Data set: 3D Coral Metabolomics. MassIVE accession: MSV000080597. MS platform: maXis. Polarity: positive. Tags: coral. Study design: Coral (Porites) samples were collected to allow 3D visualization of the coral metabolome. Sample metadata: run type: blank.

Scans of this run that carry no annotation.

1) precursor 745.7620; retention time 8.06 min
top (> 60 %):
372.7373
high (25–60 %):
369.7776, 364.8276, 370.7405, 427.7353, 374.7390, 430.6920, 423.7430, 371.7785
mid (5–25 %):
367.7770, 316.7758, 428.6944, 368.8115, 132.0040, 373.7713, 153.1189, 484.7456, 480.7481, 184.0735, 196.8592, 375.8424, 363.2550, 372.8117, 206.0826, 373.8526, 223.0884, 365.8017, 198.8669, 391.8802, 675.5906, 429.7336, 376.7334, 478.7473, 140.9084, 211.0376, 309.8347

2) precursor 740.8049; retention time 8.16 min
top (> 60 %):
364.8246
high (25–60 %):
367.7851, 420.7829, 362.8259, 365.7843, 370.7290
mid (5–25 %):
369.7739, 256.8186, 471.8078, 372.7377, 366.8209, 510.2922, 470.8313, 310.2756, 312.7827, 236.1606, 258.8181, 474.6836, 194.0190, 109.0988, 211.0144, 422.7816, 456.9265, 49.0749, 323.1595, 360.8270, 173.9017, 366.8860, 393.1246, 123.0768, 419.8115, 296.1980, 328.0630, 194.0826, 195.0892, 311.8135

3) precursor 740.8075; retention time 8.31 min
top (> 60 %):
367.7826
high (25–60 %):
364.8274, 366.8188, 365.7818, 420.7809, 258.8210
mid (5–25 %):
362.8285, 314.7752, 422.7790, 312.7803, 369.7834, 359.8757, 424.7805, 198.8641, 309.8313, 372.7375, 316.7764, 311.8260, 474.8251, 304.8684, 472.8177, 256.8219, 418.7823, 331.1452, 608.5699, 360.8272, 313.8258, 254.8255, 159.1196, 415.8202, 354.2299, 468.8436, 478.7287, 413.8838, 207.8872, 208.0706

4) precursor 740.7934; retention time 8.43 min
top (> 60 %):
367.7801
high (25–60 %):
314.7789, 364.8242, 369.7764, 366.8252, 256.8217, 365.7821, 422.7807
mid (5–25 %):
475.7924, 362.8250, 424.7809, 524.7990, 311.8168, 420.7862, 372.7343, 316.7729, 370.7353, 296.9508, 419.8332, 657.9987, 342.9764, 244.9875, 360.8280, 254.8264, 604.9639, 198.8639, 364.8741, 726.4940, 363.8799, 700.2767, 196.8589, 531.4093, 359.8670, 473.7883, 638.2167, 423.7422

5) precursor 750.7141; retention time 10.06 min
top (> 60 %):
430.6958
high (25–60 %):
428.6974, 374.7318, 432.6956, 427.7392, 485.6935, 376.7303, 487.6884, 483.6982, 316.7734
mid (5–25 %):
254.8198, 488.6564, 434.6895, 425.7355, 480.7421, 481.6968, 370.7477, 429.7318, 372.7379, 482.7350, 96.9213, 231.1494, 225.0697, 477.7886, 427.8126, 133.0862, 429.8132, 157.8729, 486.6578, 538.6946, 117.0863, 276.8418, 157.1195, 314.1069, 200.8618, 423.7438

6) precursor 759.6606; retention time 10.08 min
top (> 60 %):
490.6531
high (25–60 %):
546.6085, 548.6113, 488.6520, 370.7406, 550.6036, 430.6931, 436.6817, 434.6901, 486.6531, 432.6860, 372.7375, 256.8162
mid (5–25 %):
543.6487, 489.6866, 498.6638, 189.0634, 314.7746, 428.6936, 260.8137, 387.7449, 337.0848, 216.0068, 642.4102, 285.2023, 443.7213, 450.6997, 757.4907, 222.8174, 302.8678, 138.9162, 360.8170, 372.7718, 127.1139, 205.1069, 374.7309

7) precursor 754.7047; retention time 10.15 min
top (> 60 %):
432.6935, 488.6535, 490.6527, 430.6942, 434.6921
high (25–60 %):
372.7352, 546.6116, 376.7308, 254.8221, 374.7351, 485.6979, 381.7608, 256.8141, 258.8148
mid (5–25 %):
436.6847, 486.6597, 90.0720, 488.7344, 484.7389, 489.6911, 519.1187, 487.6873, 196.8621, 233.0370, 429.7361, 433.7320, 431.7085, 571.0143, 200.8561, 360.4231, 215.9903, 370.7414, 260.8269, 332.2136, 434.7496, 605.0337

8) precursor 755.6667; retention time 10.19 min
top (> 60 %):
488.6524, 490.6502, 434.6878
high (25–60 %):
432.6924, 430.6960, 492.6510, 485.6920, 486.6557, 374.7237, 428.6973, 546.6138, 436.6872
mid (5–25 %):
370.7539, 256.8196, 545.6318, 434.7317, 494.6570, 483.6957, 376.7323, 80.9445, 487.6883, 254.8230, 452.2939, 258.8138, 540.7070, 197.1968, 354.9300, 535.7263, 196.8656, 539.6582, 312.7878, 338.1271, 396.7274, 237.1362, 380.9544, 635.3381

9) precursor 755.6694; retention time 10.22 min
top (> 60 %):
434.6929, 432.6905
high (25–60 %):
490.6535, 488.6562, 372.7393, 483.7039, 436.6910, 485.7019, 254.8238, 430.7009, 374.7375, 258.8168, 428.7009
mid (5–25 %):
546.6136, 256.8232, 548.6075, 486.6573, 543.6536, 216.1219, 107.9661, 312.7777, 376.7318, 429.7316, 162.0470, 233.0188, 116.0994, 427.7320, 540.7067, 544.6277, 147.0529, 538.7103, 673.5417, 314.2667, 546.6567, 369.3046, 416.9957

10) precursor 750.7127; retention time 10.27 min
top (> 60 %):
430.6967, 374.7347, 432.6949
high (25–60 %):
427.7344, 372.7381, 428.6983, 434.6903, 376.7372, 488.6558, 486.6616, 485.6950, 254.8219
mid (5–25 %):
425.7435, 256.8209, 431.7369, 312.7947, 370.7384, 422.7832, 371.7835, 407.9595, 483.7035, 429.7384, 314.7796, 373.7667, 378.7451, 140.9531, 235.2175, 258.8176, 372.1669, 154.8802, 194.0576, 395.2992, 378.6530, 480.7441, 428.7596, 430.7723

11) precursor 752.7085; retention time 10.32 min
top (> 60 %):
430.6938
high (25–60 %):
488.6554, 432.6918, 434.6930
mid (5–25 %):
427.7484, 486.6519, 256.8207, 429.7364, 490.6528, 485.6977, 372.7350, 436.6897, 376.7292, 483.6984, 541.6569, 370.7487, 378.8023, 431.7354, 384.0146, 316.7737, 352.9221, 487.6943, 424.7829, 428.7029, 508.2876, 258.8158, 476.6830, 311.2958, 697.6034, 179.1046, 230.0876, 494.4935, 536.7305, 314.7714, 425.3097, 322.0281

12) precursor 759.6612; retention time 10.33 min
top (> 60 %):
490.6527, 488.6551
high (25–60 %):
546.6116, 432.6964, 372.7368, 430.7038, 548.6160, 434.6956, 256.8191
mid (5–25 %):
258.8203, 436.6947, 486.6553, 314.7736, 254.8185, 374.7308, 196.8694, 312.7773, 428.7050, 550.6074, 602.5854, 544.6140, 376.7301, 543.8046, 356.2800, 543.6933, 181.0841, 446.6639, 167.1091, 270.7478, 546.4176, 370.7395, 168.0304, 316.7772, 152.0043, 366.1406, 371.1635

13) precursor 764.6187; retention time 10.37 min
top (> 60 %):
548.6061, 434.6898, 490.6510, 492.6502, 254.8246, 550.6085
high (25–60 %):
372.7370, 432.6935, 430.6942, 552.6105, 606.5726, 256.8218, 314.7760, 546.6140, 374.7348, 376.7275, 544.6065, 165.0867, 608.5592, 316.7721, 604.5742, 166.0927, 258.8185, 488.6578, 312.7806, 610.5584, 227.1266, 390.7056
mid (5–25 %):
196.8630, 388.7115, 362.8267, 428.6992, 374.0022, 225.0432, 80.9498, 258.8500

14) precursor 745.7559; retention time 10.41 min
top (> 60 %):
372.7369, 370.7391
high (25–60 %):
369.7783, 374.7354, 314.7755, 428.6969, 425.7393, 254.8188
mid (5–25 %):
430.6955, 376.7307, 367.7815, 478.7376, 423.7426, 316.7741, 427.7390, 480.7386, 432.6911, 256.8191, 371.7794, 429.7364, 364.8274, 312.7780, 477.7776, 420.7816, 424.7732, 482.7418, 434.6866, 474.8598, 374.7732, 258.8170, 198.8584, 485.6924, 422.7766, 362.8220, 426.7738, 318.8384

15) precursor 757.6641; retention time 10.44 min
top (> 60 %):
490.6517, 488.6521, 546.6140, 432.6953, 430.6962
high (25–60 %):
434.6924, 372.7374, 544.6191, 256.8228, 436.6896, 254.8210, 374.7306, 548.6057, 428.6974, 314.7806, 258.8183, 193.0869, 431.7309
mid (5–25 %):
370.7354, 380.8030, 485.6953, 377.2579, 196.8626, 545.6595, 486.6648, 146.9803, 147.0550, 316.8086, 200.8589, 239.0942, 543.6523, 191.1911, 189.0613, 190.0658, 364.9238, 413.8266

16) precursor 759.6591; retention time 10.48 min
top (> 60 %):
490.6505, 546.6127, 548.6065
high (25–60 %):
432.6909, 488.6514, 430.6894, 370.7390, 434.6877, 428.7027, 374.7313, 544.6154, 256.8200, 486.6574
mid (5–25 %):
372.7368, 254.8198, 487.6898, 383.7552, 550.6112, 376.7251, 436.6782, 541.6670, 602.5761, 133.0837, 316.7819, 642.4083, 272.7947, 166.0982, 444.6768, 482.5273, 96.9173, 175.1591, 258.8156, 604.5662, 438.8940, 550.6611, 332.7376

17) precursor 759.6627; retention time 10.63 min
top (> 60 %):
490.6532, 492.6521, 548.6093, 434.6886
high (25–60 %):
432.6915, 546.6097, 488.6529, 544.6169, 198.8625, 256.8194, 254.8184, 372.7354, 436.6870
mid (5–25 %):
550.6089, 587.5511, 258.8130, 428.6968, 430.6993, 359.8692, 379.0011, 314.7788, 384.8127, 235.1717, 80.9498, 167.1011, 486.6613, 545.6495, 142.9045, 206.0852, 485.7215, 589.5397, 756.4921, 602.5815, 179.9059, 365.1211, 396.9726

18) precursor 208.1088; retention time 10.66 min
top (> 60 %):
150.0647
mid (5–25 %):
103.0532, 151.0635, 85.0517, 107.0576, 160.0512, 82.0589, 148.0799, 124.0830, 134.0445, 152.0727, 167.0831, 109.0380, 150.0984, 166.1004, 165.1078, 166.1184, 107.9865, 153.1114
low (≤ 5 %):
152.0016

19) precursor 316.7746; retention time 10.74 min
top (> 60 %):
257.1157, 80.9448
high (25–60 %):
196.8655, 273.1630, 234.1361, 72.9685, 149.0552, 169.1294, 314.3326, 174.1059, 242.1115, 150.0665, 190.0928, 282.2696, 215.1228, 272.1389, 315.1684, 195.0556, 213.1041, 275.1346, 140.8986, 302.1373, 206.1135, 264.2704, 200.8652, 236.1266, 235.0434, 256.1090, 216.1212, 82.9436, 238.1106, 230.1653, 261.1169
mid (5–25 %):
259.1571, 185.0400, 254.8167

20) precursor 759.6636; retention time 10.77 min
top (> 60 %):
432.6891, 256.8197, 548.6096, 486.6594, 374.7316, 488.6532, 430.6938, 546.6121
high (25–60 %):
436.6888, 434.6873, 544.6183, 254.8221, 602.5757, 547.6428, 388.7116, 491.6830, 258.8143, 372.7370, 383.7560, 545.6589, 543.6523, 314.7756, 360.8382, 438.6884, 390.7072
mid (5–25 %):
370.7465, 288.7655, 490.7459, 196.8633, 316.7725, 476.1169, 642.2144, 270.8023, 428.6920, 436.2331, 157.0945

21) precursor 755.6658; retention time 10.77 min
top (> 60 %):
490.6510, 432.6902, 488.6538, 430.6913, 434.6860
high (25–60 %):
492.6522, 256.8181, 487.6929, 372.7371, 541.6609, 486.6533, 546.6104, 376.7312, 436.6857, 544.6137, 254.8204
mid (5–25 %):
428.6953, 374.7327, 383.7443, 370.7391, 485.6920, 543.6469, 490.7042, 200.8617, 378.7356, 382.9347, 447.2715, 321.1427, 407.2121, 137.0529, 380.8021, 197.0762, 312.7818, 507.4612, 146.0559, 283.1584

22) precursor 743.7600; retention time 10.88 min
top (> 60 %):
369.7779, 367.7816, 370.7380
high (25–60 %):
372.7372, 374.7342, 314.7771, 365.7811, 366.8199, 420.7763, 423.7402, 483.6936, 428.7003
mid (5–25 %):
316.7747, 312.7749, 364.8174, 480.7334, 422.7867, 478.7431, 318.7619, 227.1982, 424.7769, 425.7394, 364.8501, 124.0820, 198.1243, 429.0719, 390.7154, 211.0458, 258.8232, 147.0017, 311.8187, 427.7356, 629.9966, 438.6865, 514.9224, 256.8163

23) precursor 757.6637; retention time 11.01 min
top (> 60 %):
490.6551, 432.6909, 488.6558
high (25–60 %):
430.6939, 546.6151, 434.6956, 548.6119, 436.6878, 428.6942, 544.6151, 486.6590, 374.7354
mid (5–25 %):
256.8194, 196.8608, 254.8197, 370.7392, 492.7068, 372.7373, 376.7307, 315.1943, 551.3220, 543.6552, 755.4502, 346.1989, 610.3413, 80.9464, 205.1508, 231.0597, 198.8524, 281.0462, 489.7575, 539.6638, 313.0240, 377.8382, 381.7509, 536.6295

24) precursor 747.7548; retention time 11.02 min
top (> 60 %):
372.7373, 430.6964, 432.6924
high (25–60 %):
374.7364, 428.6984, 370.7408, 427.7449, 254.8171, 376.7363, 424.7861, 478.7416, 371.7809, 480.7366
mid (5–25 %):
367.7826, 477.7709, 482.7385, 425.7440, 369.7818, 429.7437, 316.7775, 422.7930, 314.7811, 486.6625, 312.8130, 211.0437, 422.9232, 486.7398, 423.7518, 312.7814, 223.0888, 202.8538, 230.0576, 266.8517, 369.8474, 423.7003, 434.6918

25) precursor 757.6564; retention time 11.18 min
top (> 60 %):
488.6534
high (25–60 %):
548.6019, 546.6121, 434.6832, 430.6910, 254.8240, 428.7071, 256.8200, 432.6901, 372.7350, 436.6888, 370.7376
mid (5–25 %):
258.8129, 486.6555, 602.5708, 374.7301, 544.6125, 486.7321, 312.7780, 485.7020, 545.6364, 372.8238, 360.8159, 539.3857, 209.0852, 542.6980, 314.7787, 158.0868, 256.8627, 312.9504, 196.8610, 385.7747, 181.0797, 259.0881, 427.1482, 487.6950

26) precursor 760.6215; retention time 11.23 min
top (> 60 %):
548.6094
high (25–60 %):
546.6096, 550.6108, 604.5651, 543.6592
mid (5–25 %):
544.6132, 545.6509, 488.6551, 211.0948, 552.5978, 598.6529, 602.5779, 489.6787, 256.8129, 432.6961, 436.6847, 603.6108, 240.8418, 101.0648, 540.7021, 520.6352, 60.9958, 82.9417, 571.2498, 235.1195, 554.6227, 600.6497, 543.8303, 555.7392, 255.0292, 504.1707, 332.8794, 486.6583, 485.6901, 597.6143, 547.7146

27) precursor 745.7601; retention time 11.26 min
top (> 60 %):
372.7380
high (25–60 %):
374.7381, 428.6978, 367.7801, 370.7413, 369.7796, 427.7390, 425.7446, 430.6946, 422.7798, 478.7448
mid (5–25 %):
429.7388, 254.8249, 423.7407, 258.8189, 481.7047, 370.7998, 376.7227, 312.7857, 316.7817, 256.8235, 72.9042, 432.6964, 373.7698, 219.0719, 254.8557, 378.7350, 371.7744, 138.9076, 323.0529, 367.8430, 422.8222, 217.1372, 534.7199, 142.9001, 401.7447

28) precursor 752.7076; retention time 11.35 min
top (> 60 %):
430.6907, 432.6927, 434.6880, 488.6577
high (25–60 %):
372.7361, 486.6519, 428.6982, 490.6501, 374.7321
mid (5–25 %):
483.6999, 256.8230, 370.7378, 485.7029, 429.7372, 258.8204, 348.9428, 378.7238, 487.6899, 543.6575, 376.7276, 202.8666, 312.7775, 314.7707, 254.8231, 337.0991, 267.1178, 405.6963, 302.7014, 489.7055, 316.7717, 344.1800, 388.4698, 429.1035, 434.1089, 606.5908, 374.8084

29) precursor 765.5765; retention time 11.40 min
top (> 60 %):
490.6508, 256.8189, 550.6128, 548.6120, 372.7328, 608.5697, 254.8236, 432.6976, 370.7338
high (25–60 %):
552.6057, 434.6847, 544.6161, 546.6102, 430.6941, 312.7765, 606.5700, 488.6528, 604.5658, 165.0889
mid (5–25 %):
365.7834, 260.8074, 80.9497, 546.6620, 374.7314, 602.5721, 376.7329, 318.7748, 378.7315, 190.0298, 341.1672, 387.1360, 316.7696, 341.2957, 388.7100, 439.7488, 647.5204

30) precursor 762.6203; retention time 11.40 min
top (> 60 %):
548.6065, 546.6132, 432.6952
high (25–60 %):
550.6127, 254.8214, 430.6941, 256.8186, 490.6555, 604.5730, 446.6740, 488.6516, 372.7403
mid (5–25 %):
434.6917, 486.6582, 602.5695, 370.7332, 428.6985, 552.5988, 490.5698, 314.7823, 374.7319, 388.7114, 196.8689, 450.7638, 333.3294, 438.6759, 499.3130, 544.6062, 690.5414, 165.0918, 552.8658, 189.0555, 362.8337, 408.9673, 258.8173, 361.0260

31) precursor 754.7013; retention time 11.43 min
top (> 60 %):
432.6900, 488.6512, 434.6869, 430.6894
high (25–60 %):
372.7389, 256.8145, 486.6556, 258.8169, 485.6913
mid (5–25 %):
436.6854, 254.8199, 370.7412, 483.7031, 429.7308, 428.7013, 546.6141, 316.7680, 489.6830, 314.7808, 484.7379, 431.7365, 198.8588, 378.7242, 487.6982, 374.7250, 312.7893, 520.2838, 539.6777, 536.7124, 333.1863, 353.2667, 519.0603, 615.7058, 224.8779, 441.4158, 522.8625

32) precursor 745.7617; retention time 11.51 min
top (> 60 %):
372.7361
high (25–60 %):
425.7430, 430.7032, 370.7412, 428.6988, 369.7773, 316.7747, 374.7331
mid (5–25 %):
420.7871, 423.7458, 481.7095, 478.7469, 312.7884, 427.7387, 376.7340, 314.7764, 254.8233, 429.7181, 424.7807, 485.6995, 529.7883, 115.0732, 535.7349, 297.2798, 367.7869, 225.8759, 326.9727, 480.7366, 421.8066, 117.0951, 365.1476, 364.8286, 392.4741, 394.9551, 430.0652, 196.8635

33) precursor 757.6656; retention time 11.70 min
top (> 60 %):
490.6501, 488.6544
high (25–60 %):
430.6947, 546.6169, 492.6517, 548.6093, 434.6970, 372.7373, 370.7400, 374.7368
mid (5–25 %):
436.6864, 256.8213, 378.7307, 486.6569, 432.6947, 312.7787, 428.6988, 258.8115, 437.7599, 487.6941, 316.7753, 544.6220, 483.7049, 227.1300, 189.0697, 375.1994, 343.2128, 357.1547, 543.6595, 100.0823, 200.8625, 418.9911, 488.7323, 489.6974, 254.8240, 439.1376

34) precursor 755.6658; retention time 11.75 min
top (> 60 %):
432.6921, 490.6534, 434.6900, 488.6538, 430.6964
high (25–60 %):
428.6995, 312.7811, 256.8204, 374.7335, 254.8242, 541.6547
mid (5–25 %):
546.6218, 436.6843, 486.6617, 485.6992, 314.7706, 544.6179, 383.7651, 138.9103, 490.0870, 247.8746, 489.6922, 484.7984, 427.7441, 486.1168, 196.8655, 211.0551, 431.7351, 483.6990, 376.7384, 432.4025, 461.1263, 286.9621, 287.2619, 377.2109, 269.1375

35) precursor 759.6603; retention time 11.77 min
top (> 60 %):
490.6534, 546.6155
high (25–60 %):
488.6568, 548.6124, 492.6536, 434.6920
mid (5–25 %):
430.6980, 256.8189, 544.6235, 374.7359, 196.8646, 198.8618, 258.8165, 372.7443, 436.6864, 314.7871, 376.7249, 254.8225, 432.6992, 496.6553, 233.0321, 370.7449, 543.6483, 312.7771, 401.2194, 428.7015, 386.7195, 438.6646, 440.6769, 221.1336, 254.0506, 351.9337, 550.7062, 493.6736, 430.7845, 562.9448

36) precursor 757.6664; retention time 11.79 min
top (> 60 %):
488.6545, 490.6533
high (25–60 %):
546.6145, 432.6935, 434.6885, 256.8178, 487.6958, 544.6187, 430.7017, 370.7463, 548.6119
mid (5–25 %):
258.8155, 428.6971, 372.7393, 196.8654, 486.6610, 485.6933, 312.7865, 180.0475, 80.9463, 436.6803, 550.6078, 374.7340, 320.0296, 320.1968, 82.9401, 543.6754, 90.9912, 95.0461, 545.6602, 254.8205, 269.1405, 293.8523, 265.3222, 171.1367, 532.3269

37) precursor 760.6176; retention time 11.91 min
top (> 60 %):
548.6093, 546.6134
high (25–60 %):
490.6512, 488.6572, 604.5678, 550.6080, 543.6494, 544.6144
mid (5–25 %):
545.6527, 602.5757, 601.6166, 256.8265, 436.6912, 606.5662, 599.6188, 603.6075, 547.6490, 439.7649, 549.6466, 552.5974, 388.8623, 430.7043, 226.0368, 314.7858, 496.7109, 500.2678, 488.1988, 312.8184, 183.0602, 316.7698, 666.5250, 296.1628, 413.1745, 550.7823, 544.6921, 552.5192

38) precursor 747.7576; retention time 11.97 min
top (> 60 %):
374.7377, 372.7366, 430.6956
high (25–60 %):
370.7427, 427.7392, 432.6942, 428.6941, 256.8196, 429.7379, 423.7357, 316.7754, 369.7910, 425.7459, 367.7806
mid (5–25 %):
376.7325, 486.6655, 254.8338, 478.7480, 177.1095, 430.7837, 311.8115, 378.8780, 403.7511, 293.7980, 312.9675, 210.1118, 427.3578, 254.8651, 200.8656, 184.0089, 417.1173, 229.8735, 502.6873, 233.0157, 271.2124, 289.8486

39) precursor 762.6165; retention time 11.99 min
top (> 60 %):
548.6102, 550.6019
high (25–60 %):
546.6120, 606.5664, 544.6174, 604.5695, 552.6015, 432.7033
mid (5–25 %):
165.0926, 430.6884, 601.6167, 543.6530, 545.6448, 602.5675, 490.6513, 256.8190, 486.6508, 186.1235, 273.1930, 605.6017, 586.9799, 603.6003, 599.6168, 608.5681, 660.5333, 434.7070, 301.1174, 360.1811, 555.7967, 612.4192, 662.5236, 137.1044, 602.6295, 97.0723, 316.7773, 429.3815

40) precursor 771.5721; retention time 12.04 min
top (> 60 %):
488.6521, 258.8179, 256.8205, 374.7324
high (25–60 %):
254.8223, 432.6930, 372.7388, 430.6942, 546.6102, 492.6537, 548.6025, 550.5992, 314.7751, 610.5475, 196.8631, 376.7289, 312.7797, 664.5220, 610.5790, 606.5587, 436.6805
mid (5–25 %):
428.6985, 200.8599, 201.0137, 548.6354, 448.6667, 562.5956, 608.5677, 666.5143, 486.6514, 602.5884, 668.4990, 612.5560, 552.6129, 490.6923, 610.5607
